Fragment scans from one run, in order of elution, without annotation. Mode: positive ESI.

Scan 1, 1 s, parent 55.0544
m/e,Relative intensity
55.0545,100
53.0389,35
53.0025,18
51.0232,1

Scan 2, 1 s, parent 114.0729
m/e,Relative intensity
108.9581,17
91.0572,15
90.9475,64
73.0467,3
72.9370,100
72.0807,3
68.0495,1
55.9345,1

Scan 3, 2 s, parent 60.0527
m/e,Relative intensity
60.0810,63
60.0527,80
60.0446,100

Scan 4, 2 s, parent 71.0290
m/e,Relative intensity
71.0291,95
69.0269,7
69.0193,6
68.5264,79
62.2526,6
60.8543,6
60.0217,9
59.5213,100
58.9980,18
56.9650,10
55.9345,14
54.2550,6
54.0340,9
53.0389,7
53.0026,10
52.9335,5
50.5159,5

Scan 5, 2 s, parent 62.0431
m/e,Relative intensity
62.0432,100
59.5214,11
55.1807,4
50.2170,3
50.0895,3

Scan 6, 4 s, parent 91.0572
m/e,Relative intensity
91.0580,100
91.0532,14
81.0002,4
79.0209,7
77.9432,2
73.0840,2
73.0468,29
72.9371,89
71.0289,3
66.0535,2
65.0388,4
62.9898,4
61.0107,3
56.9649,4
55.9345,3
55.0545,2

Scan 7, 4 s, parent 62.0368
m/e,Relative intensity
62.0368,100
59.5214,11
51.7544,5
50.3377,5

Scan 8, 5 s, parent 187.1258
m/e,Relative intensity
187.1263,100
181.9505,13
163.9401,17
144.9607,44
144.9511,7
123.9448,7
116.9662,10
105.0483,6
88.0214,83
85.0404,5
83.0854,9
55.9348,7

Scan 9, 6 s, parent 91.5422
m/e,Relative intensity
81.0000,8
79.0209,16
73.9374,9
73.0467,63
72.9371,100
65.0387,22
62.9899,8

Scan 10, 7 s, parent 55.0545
m/e,Relative intensity
55.0545,100
53.0389,38
53.0025,16
51.0233,1

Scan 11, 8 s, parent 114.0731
m/e,Relative intensity
108.9581,17
91.0572,15
90.9475,66
73.0468,4
72.9371,100
72.0807,4
68.0495,1

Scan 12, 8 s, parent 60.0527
m/e,Relative intensity
60.0527,100
54.9014,1
54.0058,1

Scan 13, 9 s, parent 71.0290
m/e,Relative intensity
71.0291,78
68.5264,61
62.2693,6
60.0215,7
59.5213,100
58.9980,28
55.9346,9
54.6782,5
54.0343,6
53.0025,12
51.0164,6
50.5161,8

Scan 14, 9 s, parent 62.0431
m/e,Relative intensity
62.0432,100
59.5214,10
58.1713,4
57.7106,4
50.9230,4
50.4581,3

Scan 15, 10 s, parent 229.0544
m/e,Relative intensity
229.0532,8
187.0078,35
144.9609,100
116.9659,17
86.9050,4
50.9846,4

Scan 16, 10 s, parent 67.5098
m/e,Relative intensity
65.0386,8
61.8284,5
57.5072,7
56.9650,100
53.9176,6

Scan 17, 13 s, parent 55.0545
m/e,Relative intensity
55.0545,100
53.0389,39
53.0025,19
51.0232,2
50.0407,1

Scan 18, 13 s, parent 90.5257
m/e,Relative intensity
81.0001,4
79.0208,7
73.0467,26
72.9371,100
72.0807,30
71.9292,8
70.0652,3
65.0727,2
65.0387,4
62.9898,6
61.0107,3
56.9651,3
55.9347,3

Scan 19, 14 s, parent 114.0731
m/e,Relative intensity
108.9581,18
91.0572,15
90.9475,63
73.0467,3
72.9370,100
72.0807,3
55.9346,1

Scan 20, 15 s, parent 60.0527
m/e,Relative intensity
60.0810,63
60.0527,91
60.0446,100

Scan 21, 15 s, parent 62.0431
m/e,Relative intensity
62.0432,100
59.9310,4
59.5213,13
52.0110,4

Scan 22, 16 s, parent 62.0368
m/e,Relative intensity
62.0369,100
59.5214,10
53.3517,5
52.9903,5
52.9175,5

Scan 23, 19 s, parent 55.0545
m/e,Relative intensity
55.0545,100
53.0389,35
53.0025,15
51.0232,1

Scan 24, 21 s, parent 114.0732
m/e,Relative intensity
108.9581,17
91.0572,15
90.9476,64
73.0467,3
72.9371,100
72.0807,4

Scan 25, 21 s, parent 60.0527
m/e,Relative intensity
60.0810,62
60.0527,85
60.0446,100

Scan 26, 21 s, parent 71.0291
m/e,Relative intensity
71.0290,67
68.5264,66
67.6569,6
65.4464,5
65.1941,8
65.1907,6
60.0216,19
59.5213,100
58.9980,14
55.9346,11
54.0342,6
53.0025,9
52.7417,5
51.2647,6

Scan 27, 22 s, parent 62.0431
m/e,Relative intensity
62.0432,100
59.5213,9
59.1622,4

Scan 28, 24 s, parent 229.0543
m/e,Relative intensity
229.0529,9
187.0083,32
144.9609,100
126.9504,6
116.9657,16
88.9698,4
80.0549,4
76.8901,4

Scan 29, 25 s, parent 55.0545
m/e,Relative intensity
55.0545,100
53.0389,34
53.0025,16
51.0232,2

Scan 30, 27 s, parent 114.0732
m/e,Relative intensity
108.9581,16
91.0573,15
90.9476,66
73.0468,3
72.9370,100
72.0807,3
68.0495,1
55.9344,1

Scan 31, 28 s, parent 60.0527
m/e,Relative intensity
60.0810,61
60.0527,80
60.0446,100
59.9611,1

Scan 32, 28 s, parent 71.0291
m/e,Relative intensity
71.0290,81
68.5265,49
65.2067,6
60.0217,19
59.5213,100
58.9980,18
55.9347,9
54.0341,9
53.9395,7
53.0025,10

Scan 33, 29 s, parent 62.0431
m/e,Relative intensity
62.0432,100
60.5024,4
59.5214,8
52.6504,4

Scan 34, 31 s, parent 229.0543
m/e,Relative intensity
229.0535,6
187.0081,23
170.9428,5
144.9610,100
116.9660,13
105.0331,5
89.0605,4

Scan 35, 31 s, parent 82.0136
m/e,Relative intensity
80.0574,35
80.0343,38
77.0083,39
71.0291,100
58.9980,27
55.9345,6
54.0421,8

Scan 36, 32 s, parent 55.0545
m/e,Relative intensity
55.0545,100
53.0389,34
53.0025,15
51.0232,2

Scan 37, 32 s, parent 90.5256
m/e,Relative intensity
81.0002,5
79.0209,6
73.0467,29
72.9370,100
72.0807,31
71.9294,5
65.0387,5
64.9187,2
62.9898,3
61.0105,2
56.9648,2
55.0544,2

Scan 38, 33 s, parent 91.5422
m/e,Relative intensity
81.0001,8
79.0208,15
73.0468,70
72.9371,100
65.0388,13
61.0106,9

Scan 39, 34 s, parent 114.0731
m/e,Relative intensity
108.9582,17
91.0573,17
90.9476,65
73.0467,3
72.9371,100
72.0807,3
55.9346,1

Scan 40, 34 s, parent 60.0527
m/e,Relative intensity
60.0810,57
60.0527,72
60.0446,100
59.9611,1

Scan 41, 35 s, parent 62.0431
m/e,Relative intensity
62.0432,100
59.5213,5
54.3806,4

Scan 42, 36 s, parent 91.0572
m/e,Relative intensity
91.0581,100
81.0000,7
79.0209,7
75.0258,2
73.0844,2
73.0467,31
72.9371,92
65.0387,4
62.9899,4
61.0107,4
56.9652,2
55.9346,2

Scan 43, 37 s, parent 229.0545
m/e,Relative intensity
229.0546,10
187.0080,25
166.1010,5
144.9609,100
127.1574,3
126.9500,6
116.9661,15

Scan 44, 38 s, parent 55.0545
m/e,Relative intensity
55.0545,100
53.0389,40
53.0025,16
52.0249,1
51.0233,2

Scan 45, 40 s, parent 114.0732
m/e,Relative intensity
108.9581,17
91.0572,15
90.9476,65
73.0467,3
72.9370,100
72.0808,3
68.0493,1
55.9346,1

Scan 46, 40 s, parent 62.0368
m/e,Relative intensity
62.0369,100
59.5214,16
59.4099,4
59.1683,5
53.1678,4

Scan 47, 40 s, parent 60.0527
m/e,Relative intensity
60.0810,58
60.0527,86
60.0446,100

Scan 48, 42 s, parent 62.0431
m/e,Relative intensity
62.0432,100
59.5214,11
52.4287,3
50.2183,3

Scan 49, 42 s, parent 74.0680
m/e,Relative intensity
74.0680,35
70.6081,1
59.5213,2
59.0451,2
57.0338,5
56.7510,2
56.0579,100
56.0498,14
55.9346,2
54.0423,2

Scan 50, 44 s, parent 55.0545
m/e,Relative intensity
55.0545,100
53.0389,41
53.0025,15
51.0233,2

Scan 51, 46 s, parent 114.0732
m/e,Relative intensity
108.9581,18
91.0572,14
90.9476,66
73.0467,3
72.9371,100
72.0808,3
68.0495,1
55.9345,1

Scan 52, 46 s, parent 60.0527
m/e,Relative intensity
60.0527,100
54.0060,1

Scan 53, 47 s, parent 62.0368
m/e,Relative intensity
62.0368,100
59.5214,13

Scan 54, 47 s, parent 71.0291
m/e,Relative intensity
71.0291,65
69.0269,8
68.5264,45
61.8381,5
60.0217,8
59.5213,100
58.9980,16
55.8475,5
54.0341,10
53.0388,9
53.0025,12
51.8249,5

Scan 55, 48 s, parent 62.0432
m/e,Relative intensity
62.0432,100
59.5214,8

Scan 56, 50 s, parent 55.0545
m/e,Relative intensity
55.0545,100
53.0389,35
53.0025,17
51.0232,2

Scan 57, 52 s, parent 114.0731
m/e,Relative intensity
108.9581,18
91.0572,16
90.9475,67
73.0467,3
72.9370,100
72.0807,3
68.0495,1
55.9345,1

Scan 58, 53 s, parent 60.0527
m/e,Relative intensity
60.0527,100
54.0825,1

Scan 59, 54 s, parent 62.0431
m/e,Relative intensity
62.0432,100
59.5213,11

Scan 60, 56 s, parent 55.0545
m/e,Relative intensity
55.0545,100
53.0389,34
53.0025,15
51.0232,2

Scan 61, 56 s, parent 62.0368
m/e,Relative intensity
62.0368,100
59.6349,6
59.5213,12

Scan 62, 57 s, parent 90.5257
m/e,Relative intensity
81.0001,4
79.0210,6
73.0467,26
72.9371,100
72.0807,33
71.9291,5
65.0387,5
62.9899,4
61.0108,4
59.8976,2
56.9650,2

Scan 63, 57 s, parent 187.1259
m/e,Relative intensity
187.1263,100
181.9504,16
163.9400,10
146.9608,13
144.9608,49
116.9660,13
88.0215,72
83.0853,11
81.0778,5
59.9755,5
55.9347,6
53.0804,5

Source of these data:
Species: Homo sapiens
Sample: method: LC-MS/MS positive, data-dependent MS2 setting IE2; material: stool; treatment: vegan diet; extract: lyophilized
Project: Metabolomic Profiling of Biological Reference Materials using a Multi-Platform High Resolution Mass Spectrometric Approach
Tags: Metabolomics, Biofluid
